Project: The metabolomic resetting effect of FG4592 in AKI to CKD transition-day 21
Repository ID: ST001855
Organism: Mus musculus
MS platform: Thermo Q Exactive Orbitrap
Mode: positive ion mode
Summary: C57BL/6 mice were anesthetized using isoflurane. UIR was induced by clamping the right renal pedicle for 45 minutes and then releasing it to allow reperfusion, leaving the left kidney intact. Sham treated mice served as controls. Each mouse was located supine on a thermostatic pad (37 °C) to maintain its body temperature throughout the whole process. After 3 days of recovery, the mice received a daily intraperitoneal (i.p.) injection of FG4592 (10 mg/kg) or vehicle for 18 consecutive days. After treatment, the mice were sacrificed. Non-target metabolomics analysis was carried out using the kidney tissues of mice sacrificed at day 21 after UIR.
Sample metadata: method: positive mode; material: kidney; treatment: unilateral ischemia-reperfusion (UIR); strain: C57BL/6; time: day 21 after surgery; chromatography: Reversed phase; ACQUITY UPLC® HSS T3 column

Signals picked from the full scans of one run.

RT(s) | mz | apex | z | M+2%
754 | 260.2 | 3.7e5 | - | -
754 | 154.0 | 2.3e5 | - | -
754 | 160.1 | 2.3e5 | - | -
754 | 173.1 | 2.1e5 | - | -
754 | 169.1 | 1.9e5 | - | -
756 | 310.3 | 1.9e6 | - | -
756 | 193.2 | 1.3e6 | 1 | -
756 | 158.2 | 1.1e6 | - | -
756 | 605.5 | 8.4e5 | - | -
756 | 582.6 | 7.3e5 | - | -
756 | 557.3 | 5.4e5 | - | -
756 | 270.3 | 5.3e5 | - | -
756 | 337.2 | 5.2e5 | - | -
756 | 480.3 | 5.1e5 | - | -
756 | 144.1 | 4.9e5 | - | -
756 | 226.1 | 4.4e5 | - | -
756 | 146.1 | 4.1e5 | - | -
756 | 191.1 | 3.8e5 | - | -
756 | 571.3 | 2.3e5 | - | -
757 | 104.1 | 1.4e6 | - | -
757 | 211.2 | 1.3e6 | - | -
757 | 90.5 | 1.2e6 | - | -
757 | 175.1 | 1.0e6 | - | -
757 | 269.1 | 8.2e5 | - | -
757 | 130.1 | 4.6e5 | - | -
757 | 107.1 | 4.6e5 | - | -
757 | 109.0 | 4.4e5 | - | -
757 | 119.1 | 3.1e5 | - | -
757 | 355.3 | 2.7e5 | - | -
757 | 134.1 | 2.5e5 | - | -
757 | 241.1 | 2.2e5 | - | -
759 | 137.0 | 2.0e6 | - | -
759 | 192.1 | 1.7e6 | - | -
759 | 120.1 | 8.8e5 | - | -
759 | 141.1 | 5.3e5 | - | -
759 | 110.5 | 5.3e5 | - | -
759 | 143.0 | 4.7e5 | - | -
759 | 112.5 | 4.6e5 | - | -
759 | 153.0 | 4.5e5 | - | -
759 | 427.3 | 2.6e5 | - | -
